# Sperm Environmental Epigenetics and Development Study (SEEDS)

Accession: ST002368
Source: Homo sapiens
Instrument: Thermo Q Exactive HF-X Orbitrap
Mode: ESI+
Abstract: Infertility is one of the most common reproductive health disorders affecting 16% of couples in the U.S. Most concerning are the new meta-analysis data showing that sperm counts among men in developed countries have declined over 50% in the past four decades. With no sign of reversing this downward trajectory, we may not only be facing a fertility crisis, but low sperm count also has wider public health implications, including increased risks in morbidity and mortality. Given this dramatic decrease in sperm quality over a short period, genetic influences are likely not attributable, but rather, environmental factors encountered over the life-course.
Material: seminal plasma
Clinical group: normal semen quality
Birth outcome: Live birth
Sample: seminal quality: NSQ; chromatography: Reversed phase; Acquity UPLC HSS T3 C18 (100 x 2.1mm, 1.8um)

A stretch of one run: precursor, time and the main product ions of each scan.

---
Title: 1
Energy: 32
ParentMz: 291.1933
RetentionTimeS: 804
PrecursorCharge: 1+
mass: [84.938, 84.960, 90.948, 176.082, 177.992, 202.874, 203.880, 208.884, 218.868, 219.873, 220.884, 259.115, 261.898, 276.944, 291.196]
I: [148, 130, 131, 229, 111, 202, 119, 215, 999, 185, 351, 131, 126, 198, 851]

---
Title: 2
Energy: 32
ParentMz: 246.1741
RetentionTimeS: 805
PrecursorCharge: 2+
mass: [55.935, 56.965, 61.330, 72.936, 84.960, 93.069, 107.086, 135.117, 157.055, 157.086, 165.901, 167.918, 168.926, 175.064, 183.912, 183.948, 185.928, 186.933, 189.020, 197.928, 199.944, 201.017, 201.923, 203.031, 203.939, 213.959, 217.954, 219.028, 219.868, 231.968, 232.928, 233.044, 257.143]
I: [52, 42, 30, 32, 31, 38, 34, 73, 87, 64, 78, 58, 97, 105, 999, 56, 124, 47, 31, 48, 323, 49, 250, 39, 142, 320, 516, 100, 49, 235, 44, 100, 76]

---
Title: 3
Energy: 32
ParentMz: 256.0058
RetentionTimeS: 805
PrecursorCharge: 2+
mass: [57.070, 59.050, 69.070, 73.065, 83.085, 84.960, 88.076, 95.086, 97.101, 111.080, 121.103, 125.027, 135.117, 139.073, 166.946, 167.144, 168.925, 181.158, 182.942, 183.913, 185.927, 186.936, 191.181, 196.920, 196.957, 200.953, 203.939, 204.945, 210.936, 214.930, 214.969, 223.207, 224.209, 225.959, 241.952, 241.994]
I: [97, 98, 130, 168, 117, 199, 103, 140, 108, 101, 114, 322, 246, 101, 254, 198, 692, 106, 191, 262, 318, 614, 99, 764, 999, 97, 448, 109, 135, 247, 134, 567, 120, 125, 233, 213]

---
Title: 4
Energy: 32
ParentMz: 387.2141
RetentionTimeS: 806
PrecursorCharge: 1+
mass: [80.948, 143.844, 285.145, 355.189, 387.218]
I: [149, 100, 208, 986, 999]

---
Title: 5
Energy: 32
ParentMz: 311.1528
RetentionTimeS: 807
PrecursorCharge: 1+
mass: [80.947, 84.960, 146.974, 218.869, 296.917]
I: [299, 999, 280, 308, 370]

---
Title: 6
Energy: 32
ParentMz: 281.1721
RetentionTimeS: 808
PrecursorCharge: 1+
mass: [57.070, 80.948, 82.945, 84.960, 134.065, 165.091, 169.047, 180.889, 202.896, 208.883, 226.891, 237.003, 249.183, 265.016, 281.169]
I: [71, 56, 61, 103, 48, 145, 180, 68, 66, 100, 61, 45, 49, 66, 999]

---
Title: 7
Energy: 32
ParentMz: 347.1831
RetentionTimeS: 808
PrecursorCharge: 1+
mass: [80.947, 105.068, 157.981, 188.922, 206.927, 229.177, 233.069, 273.109, 291.119, 301.252, 329.249, 347.182]
I: [75, 50, 43, 52, 90, 54, 89, 52, 157, 55, 325, 999]

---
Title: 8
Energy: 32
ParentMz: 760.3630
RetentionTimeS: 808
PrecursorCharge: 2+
mass: [199.322, 244.569, 291.803, 309.819, 319.809, 397.904, 405.871, 423.881, 435.925, 437.917, 439.912, 440.916, 453.927, 584.907, 594.885, 596.885, 598.892, 599.889, 600.891, 612.886, 613.905, 757.871, 1039.575]
I: [53, 50, 66, 77, 56, 90, 93, 75, 110, 74, 460, 114, 93, 125, 67, 107, 999, 345, 160, 81, 71, 288, 68]

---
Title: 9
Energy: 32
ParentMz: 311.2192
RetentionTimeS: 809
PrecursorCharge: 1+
mass: [80.948, 84.960, 176.988, 218.866, 283.031, 284.884, 296.918, 311.220]
I: [9, 13, 6, 8, 5, 5, 13, 999]

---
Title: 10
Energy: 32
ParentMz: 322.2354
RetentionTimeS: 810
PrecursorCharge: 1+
mass: [72.937, 80.948, 84.937, 84.960, 188.853, 190.874, 206.868, 208.883, 218.871, 220.883, 224.877, 236.885, 276.883, 290.135, 290.209, 290.924, 308.936, 322.237]
I: [44, 38, 38, 34, 28, 83, 54, 204, 102, 59, 31, 24, 24, 54, 999, 33, 166, 988]

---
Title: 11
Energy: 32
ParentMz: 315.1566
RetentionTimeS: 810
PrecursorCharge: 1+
mass: [80.948, 84.960, 222.876, 255.126, 301.062, 315.156]
I: [116, 117, 80, 157, 315, 999]

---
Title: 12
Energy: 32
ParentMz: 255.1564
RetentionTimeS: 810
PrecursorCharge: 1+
mass: [57.070, 80.948, 84.960, 95.086, 98.984, 102.971, 116.969, 125.026, 132.963, 139.073, 146.979, 150.975, 164.989, 166.943, 168.924, 176.991, 183.000, 186.936, 190.969, 194.999, 196.919, 196.957, 203.939, 208.979, 209.015, 211.026, 212.945, 213.011, 222.994, 223.062, 225.046, 226.984, 231.021, 240.940, 241.005, 241.950]
I: [42, 109, 999, 31, 43, 58, 35, 29, 48, 164, 111, 51, 237, 46, 71, 100, 114, 90, 151, 288, 111, 124, 80, 499, 33, 66, 39, 477, 508, 55, 58, 323, 120, 137, 418, 44]

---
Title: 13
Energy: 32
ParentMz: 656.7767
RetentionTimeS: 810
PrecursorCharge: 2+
mass: [109.027, 124.016, 142.026, 162.077, 233.767, 243.025, 268.058, 286.068, 447.140, 448.124, 609.199]
I: [126, 314, 191, 676, 119, 284, 361, 999, 757, 352, 119]

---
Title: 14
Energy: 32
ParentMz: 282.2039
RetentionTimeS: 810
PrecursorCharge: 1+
mass: [84.960, 236.197, 250.178]
I: [107, 50, 999]

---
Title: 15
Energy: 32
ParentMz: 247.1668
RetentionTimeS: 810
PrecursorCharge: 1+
mass: [84.960, 128.963, 158.928, 171.005, 182.941, 183.004, 183.912, 184.911, 186.922, 189.016, 200.949, 201.016, 203.031, 205.005, 214.916, 214.960, 215.031, 215.092, 218.953, 219.027, 232.926, 233.043]
I: [302, 79, 194, 413, 90, 64, 97, 123, 82, 455, 93, 485, 332, 92, 83, 69, 262, 144, 77, 999, 319, 821]

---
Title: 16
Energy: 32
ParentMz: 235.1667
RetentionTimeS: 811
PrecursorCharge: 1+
mass: [57.070, 80.948, 84.960, 85.067, 100.991, 104.949, 106.964, 140.896, 145.018, 158.907, 163.028, 179.108, 188.916, 188.970, 189.045, 202.896, 203.061, 206.928, 207.055, 224.938, 235.170]
I: [68, 43, 90, 31, 39, 39, 80, 102, 61, 73, 69, 54, 64, 51, 95, 37, 43, 129, 133, 45, 999]

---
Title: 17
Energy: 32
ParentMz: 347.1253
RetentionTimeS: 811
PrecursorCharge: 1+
mass: [166.430, 188.919, 233.064, 347.121]
I: [11, 10, 9, 999]

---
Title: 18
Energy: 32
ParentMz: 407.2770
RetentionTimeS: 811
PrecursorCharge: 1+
mass: [56.738, 122.031, 389.261, 407.279]
I: [21, 18, 64, 999]

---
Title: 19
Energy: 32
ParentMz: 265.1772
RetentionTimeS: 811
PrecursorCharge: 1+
mass: [72.938, 81.071, 84.960, 146.976, 147.976, 176.904, 202.986, 206.867, 208.887, 218.946, 220.950, 220.995, 227.951, 232.997, 236.957, 237.093, 237.910, 247.164, 251.008, 265.181]
I: [38, 34, 129, 81, 34, 34, 125, 42, 52, 42, 42, 162, 159, 103, 51, 78, 72, 44, 78, 999]

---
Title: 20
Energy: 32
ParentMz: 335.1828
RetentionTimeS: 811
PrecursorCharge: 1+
mass: [80.947, 91.055, 95.085, 135.116, 200.883, 243.923, 297.110, 299.200, 303.131, 317.214, 320.931]
I: [393, 446, 388, 633, 367, 356, 348, 745, 492, 999, 337]

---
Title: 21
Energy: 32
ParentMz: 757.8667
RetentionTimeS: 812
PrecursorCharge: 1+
mass: [80.948, 86.250, 106.633]
I: [999, 917, 888]

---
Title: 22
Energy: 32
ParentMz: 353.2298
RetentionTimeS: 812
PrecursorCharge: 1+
mass: [77.055, 80.948, 84.960, 225.113, 302.793]
I: [811, 967, 833, 821, 999]

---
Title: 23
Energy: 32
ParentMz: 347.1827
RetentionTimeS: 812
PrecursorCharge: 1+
mass: [80.948, 82.946, 88.953, 135.117, 206.930, 207.055, 233.068, 235.002, 298.948, 315.145]
I: [345, 232, 541, 251, 249, 257, 450, 203, 262, 999]

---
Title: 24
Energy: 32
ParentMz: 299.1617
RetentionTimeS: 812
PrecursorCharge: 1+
mass: [299.162, 299.287, 299.320]
I: [999, 8, 8]

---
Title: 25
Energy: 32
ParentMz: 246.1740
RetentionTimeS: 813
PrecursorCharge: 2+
mass: [55.934, 56.965, 83.085, 84.295, 84.960, 93.070, 95.086, 97.065, 107.086, 121.102, 135.117, 157.054, 157.085, 165.901, 167.917, 168.923, 175.064, 183.912, 183.948, 185.927, 186.936, 193.075, 199.943, 201.015, 201.923, 203.030, 203.938, 213.959, 217.954, 219.028, 231.968, 232.930, 233.042, 257.142, 265.146, 283.157]
I: [46, 192, 65, 47, 53, 89, 76, 48, 135, 68, 380, 337, 89, 71, 79, 87, 528, 999, 61, 113, 57, 55, 349, 65, 261, 56, 130, 329, 560, 102, 240, 61, 122, 221, 58, 94]

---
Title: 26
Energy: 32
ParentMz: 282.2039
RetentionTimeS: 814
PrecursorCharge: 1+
mass: [56.051, 84.960, 250.178]
I: [56, 80, 999]

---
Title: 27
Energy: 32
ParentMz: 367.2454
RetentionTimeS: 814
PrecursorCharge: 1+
mass: [55.772, 80.948, 162.319, 267.550, 335.215, 367.247]
I: [17, 37, 17, 23, 35, 999]

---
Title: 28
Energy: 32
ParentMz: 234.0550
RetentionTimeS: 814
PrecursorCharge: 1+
mass: [55.935, 72.937, 84.960, 89.940, 90.947, 102.949, 118.944, 142.980, 145.049, 156.042, 158.974, 165.993, 173.050, 174.052, 191.978, 202.050, 206.070, 206.926, 218.161, 219.969, 220.025]
I: [266, 291, 294, 158, 233, 179, 107, 228, 842, 223, 148, 197, 188, 690, 161, 999, 291, 227, 146, 140, 162]

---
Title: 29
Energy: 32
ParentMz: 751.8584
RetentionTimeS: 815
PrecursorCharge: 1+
mass: [58.028, 62.035, 143.025, 439.910]
I: [837, 760, 910, 999]

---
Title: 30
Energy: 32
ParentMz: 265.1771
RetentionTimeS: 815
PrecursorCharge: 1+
mass: [80.948, 84.960, 96.937, 129.926, 146.974, 202.985, 206.870, 208.886, 218.869, 220.950, 220.994, 227.952, 229.955, 232.996, 234.961, 236.955, 237.909, 251.009, 251.922, 256.079]
I: [303, 569, 331, 203, 464, 674, 235, 213, 255, 235, 999, 788, 232, 472, 458, 275, 292, 485, 285, 211]

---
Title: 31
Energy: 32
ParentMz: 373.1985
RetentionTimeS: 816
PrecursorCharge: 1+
mass: [80.947, 85.028, 373.197]
I: [29, 125, 999]

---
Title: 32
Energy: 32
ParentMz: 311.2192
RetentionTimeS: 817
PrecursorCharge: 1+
mass: [67.029, 80.948, 84.960, 146.973, 175.848, 206.867, 208.882, 225.043, 265.015, 284.883, 296.914, 311.220]
I: [8, 14, 28, 7, 7, 8, 12, 9, 8, 10, 15, 999]

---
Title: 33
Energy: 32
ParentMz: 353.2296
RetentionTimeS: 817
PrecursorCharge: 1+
mass: [79.979, 80.948, 255.138, 266.985, 274.983, 281.845, 335.209, 353.230]
I: [21, 26, 24, 30, 27, 21, 27, 999]

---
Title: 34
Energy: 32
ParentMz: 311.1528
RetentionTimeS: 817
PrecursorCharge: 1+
mass: [51.014, 72.928, 80.948, 82.944, 84.937, 84.959, 146.976, 208.883, 225.043, 282.842, 296.916]
I: [273, 300, 798, 278, 321, 999, 300, 483, 532, 290, 443]

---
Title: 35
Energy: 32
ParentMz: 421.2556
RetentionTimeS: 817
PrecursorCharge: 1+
mass: [80.947, 315.234, 377.265, 403.242]
I: [520, 416, 697, 999]

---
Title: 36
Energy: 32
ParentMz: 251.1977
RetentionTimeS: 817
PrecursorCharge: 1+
mass: [80.948, 84.960, 93.128, 98.985, 99.080, 116.984, 139.074, 143.001, 148.843, 149.025, 158.994, 160.868, 161.010, 167.084, 170.998, 173.011, 174.993, 188.971, 191.020, 191.058, 191.144, 206.980, 218.975, 219.016, 219.056, 222.904, 223.076, 236.991, 251.197]
I: [278, 191, 78, 999, 254, 121, 124, 180, 86, 191, 109, 77, 510, 117, 133, 800, 121, 184, 159, 125, 91, 278, 138, 362, 182, 95, 130, 220, 905]

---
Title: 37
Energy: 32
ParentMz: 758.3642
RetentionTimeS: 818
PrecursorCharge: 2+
mass: [107.609, 212.649, 291.812, 307.803, 402.731, 405.875, 435.923, 437.923, 439.920, 453.919, 540.869, 584.927, 596.889, 597.900, 598.895, 599.904, 612.898, 723.882, 755.865, 771.865, 1402.703]
I: [88, 107, 120, 108, 97, 115, 145, 176, 477, 203, 106, 115, 431, 105, 999, 450, 113, 106, 125, 115, 137]

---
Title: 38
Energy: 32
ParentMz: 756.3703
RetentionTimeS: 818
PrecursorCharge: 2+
mass: [120.884, 178.434, 207.601, 292.889, 309.620, 362.955, 439.916, 598.879, 916.863]
I: [429, 524, 480, 524, 493, 456, 801, 999, 540]

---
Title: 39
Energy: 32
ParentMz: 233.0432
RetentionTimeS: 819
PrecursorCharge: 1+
mass: [56.965, 84.960, 99.081, 100.991, 102.970, 115.006, 127.006, 145.016, 155.038, 156.991, 171.007, 173.049, 175.001, 183.033, 187.001, 187.064, 189.017, 191.060, 201.045, 205.010, 219.027, 219.060]
I: [58, 193, 84, 93, 24, 30, 34, 25, 251, 37, 46, 817, 46, 66, 55, 21, 96, 160, 999, 123, 226, 80]

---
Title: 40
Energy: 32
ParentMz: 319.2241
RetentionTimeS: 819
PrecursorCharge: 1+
mass: [51.940, 67.935, 80.949, 84.937, 84.960, 98.984, 102.949, 201.866, 202.873, 203.878, 216.888, 217.858, 218.869, 219.873, 220.885, 221.882, 230.870, 232.884, 234.899, 287.154, 301.218, 304.943, 319.223]
I: [47, 58, 20, 72, 64, 40, 32, 65, 233, 54, 26, 27, 271, 68, 397, 38, 33, 25, 60, 35, 30, 107, 999]
